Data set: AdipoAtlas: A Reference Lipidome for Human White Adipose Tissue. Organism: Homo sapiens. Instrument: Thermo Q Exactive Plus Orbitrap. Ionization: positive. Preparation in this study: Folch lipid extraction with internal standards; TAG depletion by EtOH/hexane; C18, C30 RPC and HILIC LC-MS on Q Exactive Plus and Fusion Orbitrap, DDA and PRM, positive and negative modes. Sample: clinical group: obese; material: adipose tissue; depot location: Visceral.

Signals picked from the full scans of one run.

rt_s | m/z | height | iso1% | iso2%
766 | 233.151 | 1.3e6 | 11 | -
766 | 183.124 | 1.3e6 | - | -
766 | 243.135 | 1.2e6 | - | -
766 | 245.151 | 1.1e6 | - | -
766 | 152.101 | 1.1e6 | - | -
766 | 155.093 | 1.1e6 | - | -
766 | 156.113 | 1.0e6 | - | -
766 | 220.119 | 1.0e6 | - | -
766 | 168.113 | 9.5e5 | - | -
766 | 184.108 | 9.1e5 | - | -
766 | 208.156 | 8.7e5 | - | -
766 | 220.156 | 8.7e5 | - | -
766 | 203.129 | 8.4e5 | - | -
766 | 185.103 | 8.3e5 | - | -
766 | 222.135 | 8.0e5 | - | -
766 | 197.103 | 8.0e5 | - | -
766 | 258.146 | 7.9e5 | - | -
766 | 270.146 | 7.9e5 | - | -
766 | 193.145 | 7.8e5 | - | -
766 | 154.134 | 7.4e5 | - | -
766 | 247.167 | 7.3e5 | - | -
766 | 166.134 | 7.2e5 | - | -
766 | 205.108 | 7.2e5 | - | -
766 | 247.130 | 6.7e5 | - | -
766 | 256.131 | 6.7e5 | - | -
766 | 257.151 | 6.6e5 | - | -
766 | 207.124 | 6.6e5 | - | -
766 | 209.103 | 6.5e5 | - | -
766 | 152.093 | 6.2e5 | - | -
766 | 154.117 | 6.1e5 | - | -
766 | 210.135 | 6.0e5 | - | -
766 | 232.156 | 5.9e5 | - | -
766 | 284.162 | 5.8e5 | - | -
766 | 260.162 | 5.7e5 | - | -
766 | 235.167 | 5.3e5 | - | -
766 | 205.145 | 5.3e5 | - | -
766 | 211.119 | 5.2e5 | - | -
766 | 224.114 | 5.1e5 | - | -
766 | 225.135 | 5.0e5 | - | -
766 | 199.119 | 4.8e5 | - | -
766 | 259.167 | 4.8e5 | - | -
766 | 235.130 | 4.6e5 | - | -
766 | 191.112 | 4.5e5 | - | -
769 | 200.997 | 2.4e6 | - | -
769 | 157.975 | 1.9e6 | - | -
769 | 181.029 | 1.5e6 | - | -
769 | 159.970 | 6.7e5 | - | -
770 | 160.074 | 1.4e6 | 12 | -
770 | 159.067 | 1.4e6 | - | -
770 | 162.090 | 8.5e5 | - | -
770 | 160.023 | 7.4e5 | - | -
771 | 157.975 | 1.1e6 | - | -
772 | 164.921 | 5.2e5 | - | -
774 | 220.156 | 4.7e5 | - | -
774 | 214.084 | 9.4e5 | - | -
774 | 214.085 | 8.7e5 | - | -
777 | 169.108 | 3.1e6 | 8 | -
777 | 179.129 | 2.8e6 | - | -
777 | 152.118 | 2.3e6 | 10 | 33
777 | 206.140 | 2.2e6 | 12 | -
777 | 194.140 | 2.2e6 | - | -
777 | 231.135 | 1.9e6 | 13 | -
777 | 180.124 | 1.8e6 | - | -
777 | 155.129 | 1.7e6 | - | -
777 | 191.129 | 1.6e6 | - | -
777 | 208.119 | 1.5e6 | - | -
777 | 219.135 | 1.5e6 | - | -
777 | 183.124 | 1.5e6 | - | -
777 | 218.140 | 1.5e6 | - | -
777 | 233.151 | 1.4e6 | - | -
777 | 181.145 | 1.1e6 | - | -
777 | 156.113 | 1.1e6 | - | -
777 | 184.108 | 1.0e6 | - | -
777 | 220.156 | 1.0e6 | - | -
777 | 208.156 | 9.7e5 | - | -
777 | 245.151 | 9.3e5 | - | -
777 | 169.145 | 9.1e5 | - | -
777 | 193.145 | 9.1e5 | - | -
777 | 195.124 | 8.8e5 | - | -
777 | 222.135 | 8.7e5 | - | -
777 | 272.162 | 8.2e5 | - | -
777 | 205.120 | 7.8e5 | - | -
777 | 223.119 | 7.7e5 | - | -
777 | 171.124 | 7.7e5 | - | -
777 | 270.146 | 7.6e5 | - | -
777 | 185.103 | 7.4e5 | - | -
777 | 247.167 | 7.3e5 | - | -
777 | 154.134 | 7.1e5 | - | -
777 | 210.135 | 7.0e5 | - | -
777 | 221.151 | 6.8e5 | - | -
777 | 207.124 | 6.7e5 | - | -
777 | 232.156 | 6.6e5 | - | -
777 | 258.146 | 6.5e5 | - | -
777 | 257.151 | 6.2e5 | - | -
777 | 166.134 | 6.2e5 | - | -
777 | 199.119 | 5.8e5 | - | -
777 | 205.145 | 5.7e5 | - | -
777 | 196.156 | 5.4e5 | - | -
777 | 233.115 | 5.3e5 | - | -
777 | 211.119 | 5.0e5 | - | -
777 | 244.131 | 4.8e5 | - | -
777 | 284.162 | 4.8e5 | - | -
777 | 234.135 | 4.8e5 | - | -
777 | 259.167 | 4.8e5 | - | -
777 | 249.146 | 4.7e5 | - | -
777 | 235.130 | 4.7e5 | - | -
777 | 170.129 | 4.5e5 | - | -
779 | 199.001 | 3.5e6 | - | -
779 | 200.997 | 1.4e6 | - | -
779 | 233.915 | 5.3e5 | - | -
779 | 202.975 | 5.4e5 | - | -
779 | 199.999 | 5.1e5 | - | -
781 | 157.975 | 9.3e5 | - | -
783 | 223.064 | 1.2e6 | 7 | 13
784 | 157.975 | 1.1e6 | - | -
784 | 162.090 | 7.3e5 | - | -
789 | 199.001 | 3.2e6 | - | -
789 | 200.997 | 1.3e6 | - | -
789 | 199.999 | 5.1e5 | - | -
790 | 162.090 | 8.2e5 | - | -
790 | 159.067 | 1.3e6 | - | -
790 | 170.027 | 7.7e5 | - | -
790 | 214.095 | 6.8e5 | - | -
790 | 156.056 | 5.7e5 | - | -
791 | 170.071 | 5.0e5 | - | -
791 | 157.076 | 5.0e5 | - | -
791 | 214.108 | 1.1e6 | - | -
791 | 214.085 | 8.3e5 | - | -
794 | 159.970 | 5.0e5 | - | -
794 | 158.013 | 4.6e5 | - | -
796 | 217.120 | 3.4e6 | 12 | -
796 | 178.109 | 3.2e6 | 9 | -
796 | 158.093 | 3.1e6 | - | -
796 | 167.093 | 3.1e6 | - | -
796 | 167.129 | 2.9e6 | 9 | -
796 | 169.108 | 2.9e6 | 8 | 5
796 | 204.125 | 2.2e6 | 12 | -
796 | 179.129 | 1.8e6 | - | -
796 | 206.140 | 1.7e6 | - | -
796 | 231.135 | 1.5e6 | 12 | -
796 | 155.129 | 1.3e6 | - | -
796 | 194.140 | 1.3e6 | 12 | -
796 | 180.124 | 1.3e6 | 7 | -
796 | 208.119 | 1.2e6 | - | -
796 | 218.140 | 1.2e6 | - | -
796 | 183.124 | 1.1e6 | - | -
796 | 219.135 | 9.4e5 | - | -
796 | 156.113 | 9.0e5 | - | -
796 | 194.104 | 9.0e5 | - | -
796 | 168.113 | 8.7e5 | - | -
796 | 233.151 | 8.7e5 | - | -
796 | 243.135 | 8.2e5 | - | -
796 | 199.999 | 7.6e5 | - | -
796 | 195.124 | 7.1e5 | - | -
796 | 171.124 | 6.9e5 | - | -
796 | 181.145 | 6.8e5 | - | -
796 | 184.108 | 6.8e5 | - | -
796 | 245.151 | 6.7e5 | - | -
796 | 197.103 | 6.3e5 | - | -
796 | 185.103 | 6.2e5 | - | -
796 | 224.114 | 6.2e5 | - | -
796 | 208.156 | 6.0e5 | - | -
796 | 270.146 | 6.0e5 | - | -
796 | 222.135 | 5.7e5 | - | -
796 | 210.135 | 5.7e5 | - | -
796 | 223.119 | 5.6e5 | - | -
796 | 205.120 | 5.6e5 | - | -
796 | 169.145 | 5.5e5 | - | -
796 | 258.146 | 5.5e5 | - | -
796 | 256.131 | 5.4e5 | - | -
796 | 220.156 | 5.3e5 | - | -
796 | 225.135 | 5.2e5 | - | -
796 | 154.134 | 5.1e5 | - | -
796 | 247.130 | 5.1e5 | - | -
796 | 193.145 | 4.7e5 | - | -
796 | 199.119 | 4.6e5 | - | -
796 | 221.151 | 4.5e5 | - | -
797 | 197.082 | 4.7e5 | - | -
798 | 214.084 | 8.7e5 | - | -
801 | 200.997 | 1.7e6 | 6 | -
802 | 214.108 | 7.6e5 | - | -
804 | 162.090 | 7.7e5 | - | -
805 | 202.975 | 1.3e6 | - | -
805 | 199.999 | 9.8e5 | - | -
805 | 164.921 | 9.5e5 | - | -
805 | 233.915 | 5.3e5 | - | -
805 | 165.051 | 5.1e5 | - | -
806 | 186.996 | 6.8e5 | - | -
807 | 181.029 | 1.4e6 | - | -
808 | 152.082 | 2.7e6 | - | -
809 | 217.120 | 3.1e6 | - | -
809 | 169.108 | 2.7e6 | - | -
809 | 194.140 | 1.4e6 | - | -
809 | 155.129 | 1.3e6 | - | -
809 | 208.119 | 1.1e6 | - | -
809 | 183.124 | 9.6e5 | - | -
809 | 214.108 | 8.9e5 | - | -
809 | 156.113 | 8.4e5 | - | -
809 | 184.108 | 7.6e5 | - | -
809 | 181.145 | 7.5e5 | - | -
809 | 169.145 | 6.8e5 | - | -
809 | 195.124 | 6.6e5 | - | -
809 | 208.156 | 6.5e5 | - | -
809 | 223.119 | 6.5e5 | - | -
809 | 222.135 | 6.1e5 | - | -
809 | 154.134 | 5.8e5 | - | -
809 | 210.135 | 5.3e5 | - | -
809 | 225.135 | 5.1e5 | - | -
809 | 199.119 | 4.9e5 | - | -
809 | 166.134 | 4.7e5 | - | -
809 | 221.151 | 4.6e5 | - | -
809 | 247.167 | 4.5e5 | - | -
809 | 250.051 | 8.2e5 | - | -
810 | 160.074 | 1.4e6 | - | -
810 | 158.071 | 1.2e6 | - | -
810 | 214.085 | 1.0e6 | - | -
810 | 214.084 | 9.5e5 | - | -
810 | 162.090 | 7.2e5 | - | -
810 | 156.056 | 6.9e5 | - | -
810 | 157.076 | 5.2e5 | - | -
810 | 170.071 | 5.0e5 | - | -
813 | 217.120 | 3.1e6 | - | -
813 | 169.108 | 2.5e6 | 9 | -
813 | 167.129 | 2.3e6 | - | -
813 | 179.129 | 1.8e6 | 7 | -
813 | 206.140 | 1.5e6 | - | -
813 | 180.124 | 1.3e6 | - | -
813 | 194.140 | 1.2e6 | - | -
813 | 231.135 | 1.2e6 | - | -
813 | 155.129 | 1.1e6 | - | -
813 | 183.124 | 1.1e6 | - | -
813 | 208.119 | 1.0e6 | - | -
813 | 219.135 | 9.7e5 | - | -
813 | 155.093 | 9.5e5 | - | -
813 | 194.104 | 8.2e5 | - | -
813 | 233.151 | 8.2e5 | - | -
813 | 218.140 | 7.7e5 | - | -
813 | 184.108 | 7.5e5 | - | -
813 | 156.113 | 7.2e5 | - | -
813 | 195.124 | 6.8e5 | - | -
813 | 223.119 | 6.1e5 | - | -
813 | 185.103 | 6.1e5 | - | -
813 | 181.145 | 6.0e5 | - | -
813 | 205.120 | 5.7e5 | - | -
813 | 171.124 | 5.7e5 | - | -
813 | 258.146 | 5.7e5 | - | -
813 | 220.156 | 5.5e5 | - | -
813 | 245.151 | 5.4e5 | - | -
813 | 224.114 | 4.6e5 | - | -
813 | 247.130 | 4.6e5 | - | -
814 | 214.095 | 8.1e5 | - | -
819 | 162.090 | 9.5e5 | - | -
819 | 174.090 | 4.6e5 | - | -
819 | 202.975 | 5.6e5 | - | -
819 | 186.995 | 4.5e5 | - | -
820 | 181.028 | 8.9e5 | - | -
821 | 214.095 | 8.4e5 | - | -
822 | 214.085 | 7.9e5 | - | -
822 | 159.970 | 7.3e5 | - | -
822 | 158.013 | 6.3e5 | - | -
822 | 199.039 | 5.0e5 | - | -
822 | 158.154 | 4.8e5 | - | -
823 | 157.076 | 6.1e5 | - | -
825 | 200.997 | 2.0e6 | - | -
826 | 184.087 | 5.0e5 | - | -
827 | 174.090 | 5.5e5 | - | -
827 | 159.067 | 1.4e6 | - | -
828 | 181.029 | 1.5e6 | 7 | -
828 | 199.999 | 9.0e5 | - | -
828 | 202.975 | 6.3e5 | - | -
828 | 165.051 | 5.7e5 | - | -
828 | 162.113 | 5.4e5 | - | -
828 | 245.151 | 4.9e5 | - | -
829 | 157.975 | 2.0e6 | - | -
829 | 159.970 | 7.8e5 | - | -
830 | 214.085 | 7.8e5 | - | -
830 | 214.095 | 7.2e5 | - | -
832 | 214.085 | 7.4e5 | - | -
835 | 181.028 | 2.0e6 | - | -
835 | 199.999 | 9.8e5 | - | -
835 | 165.051 | 8.4e5 | - | -
835 | 158.013 | 8.3e5 | - | -
835 | 162.113 | 5.7e5 | - | -
835 | 202.994 | 5.4e5 | - | -
836 | 214.095 | 7.1e5 | - | -
838 | 160.074 | 1.5e6 | - | -
839 | 157.076 | 5.5e5 | - | -
842 | 157.975 | 3.3e6 | - | -
842 | 176.093 | 2.9e6 | - | -
842 | 169.108 | 2.8e6 | - | -
842 | 204.125 | 2.8e6 | 11 | -
842 | 181.029 | 2.2e6 | - | -
842 | 154.098 | 2.1e6 | - | -
842 | 181.108 | 2.0e6 | - | -
842 | 206.140 | 2.0e6 | 10 | -
842 | 231.135 | 1.8e6 | 10 | -
842 | 179.129 | 1.8e6 | 12 | 7
842 | 216.124 | 1.8e6 | - | -
842 | 152.118 | 1.5e6 | 9 | -
842 | 194.140 | 1.5e6 | 11 | -
842 | 164.093 | 1.5e6 | 10 | -
842 | 219.135 | 1.4e6 | 11 | 13
842 | 180.124 | 1.4e6 | 10 | -
842 | 229.120 | 1.3e6 | - | -
842 | 208.119 | 1.3e6 | - | -
842 | 159.970 | 1.3e6 | - | -
842 | 206.104 | 1.2e6 | - | -
842 | 191.129 | 1.2e6 | - | -
842 | 155.129 | 1.2e6 | - | -
842 | 218.140 | 1.2e6 | 11 | 13
842 | 183.088 | 1.2e6 | - | -
842 | 199.999 | 1.1e6 | - | -
842 | 233.151 | 1.1e6 | - | -
842 | 183.124 | 1.0e6 | - | -
842 | 243.135 | 9.8e5 | 11 | -
842 | 155.093 | 9.4e5 | - | -
842 | 194.104 | 9.3e5 | - | -
842 | 245.151 | 9.2e5 | - | -
842 | 184.108 | 9.0e5 | - | -
842 | 223.119 | 8.8e5 | - | -
842 | 156.113 | 8.1e5 | - | -
842 | 181.145 | 8.1e5 | - | -
842 | 197.103 | 8.0e5 | - | -
842 | 168.113 | 7.9e5 | - | -
842 | 222.135 | 7.6e5 | - | -
842 | 258.146 | 7.2e5 | - | -
842 | 215.104 | 7.2e5 | - | -
842 | 195.124 | 7.2e5 | - | -
842 | 205.120 | 7.2e5 | - | -
842 | 208.156 | 7.1e5 | - | -
842 | 203.104 | 6.9e5 | - | -
842 | 270.146 | 6.8e5 | - | -
842 | 169.145 | 6.7e5 | - | -
842 | 171.124 | 6.5e5 | - | -
842 | 230.140 | 6.4e5 | - | -
842 | 220.156 | 6.4e5 | - | -
842 | 183.062 | 6.4e5 | - | -
842 | 203.129 | 6.3e5 | - | -
842 | 225.135 | 6.3e5 | - | -
842 | 202.994 | 6.0e5 | - | -
842 | 272.162 | 6.0e5 | - | -
842 | 162.113 | 5.9e5 | - | -
842 | 207.124 | 5.8e5 | - | -
842 | 247.130 | 5.6e5 | - | -
842 | 247.167 | 5.6e5 | - | -
842 | 224.114 | 5.5e5 | - | -
842 | 193.145 | 5.4e5 | - | -
842 | 257.151 | 5.4e5 | - | -
842 | 210.135 | 5.4e5 | - | -
842 | 233.115 | 5.1e5 | - | -
842 | 158.973 | 5.1e5 | - | -
842 | 152.093 | 5.1e5 | - | -
842 | 232.156 | 4.9e5 | - | -
842 | 255.135 | 4.9e5 | - | -
842 | 260.162 | 4.9e5 | - | -
842 | 154.134 | 4.8e5 | - | -
842 | 211.119 | 4.8e5 | - | -
842 | 205.145 | 4.8e5 | - | -
842 | 284.162 | 4.7e5 | - | -
842 | 196.119 | 4.6e5 | - | -
842 | 235.130 | 4.5e5 | - | -
842 | 158.013 | 7.8e5 | - | -
843 | 160.074 | 1.3e6 | - | -
843 | 214.085 | 7.6e5 | - | -
845 | 181.029 | 1.9e6 | - | -
845 | 165.051 | 5.8e5 | - | -
846 | 160.074 | 1.2e6 | - | -
846 | 162.090 | 8.0e5 | - | -
846 | 186.078 | 5.8e5 | - | -
848 | 217.120 | 3.0e6 | 13 | -
848 | 167.129 | 2.8e6 | - | -
848 | 169.108 | 2.4e6 | - | -
848 | 183.124 | 8.7e5 | - | -
848 | 181.145 | 7.5e5 | - | -
848 | 199.039 | 6.9e5 | - | -
848 | 220.156 | 6.7e5 | - | -
848 | 208.156 | 6.4e5 | - | -
848 | 202.994 | 6.0e5 | - | -
848 | 256.131 | 5.6e5 | - | -
848 | 166.117 | 5.5e5 | - | -
848 | 185.103 | 5.3e5 | - | -
848 | 154.117 | 5.1e5 | - | -
848 | 272.162 | 4.7e5 | - | -
849 | 214.084 | 7.4e5 | - | -
851 | 181.029 | 2.8e6 | - | -
851 | 199.999 | 1.5e6 | - | -
851 | 202.994 | 8.2e5 | - | -
852 | 159.970 | 2.0e6 | - | -
852 | 175.985 | 1.3e6 | - | -
852 | 158.013 | 1.2e6 | - | -
852 | 165.051 | 1.0e6 | - | -
852 | 183.062 | 7.8e5 | 15 | -
852 | 162.113 | 7.7e5 | - | -
852 | 158.973 | 6.5e5 | - | -
852 | 177.981 | 4.5e5 | - | -
853 | 160.074 | 1.4e6 | - | -
853 | 162.090 | 8.6e5 | - | -
853 | 250.051 | 4.8e5 | - | -
855 | 158.093 | 3.3e6 | 8 | -
855 | 169.108 | 3.0e6 | 9 | 4
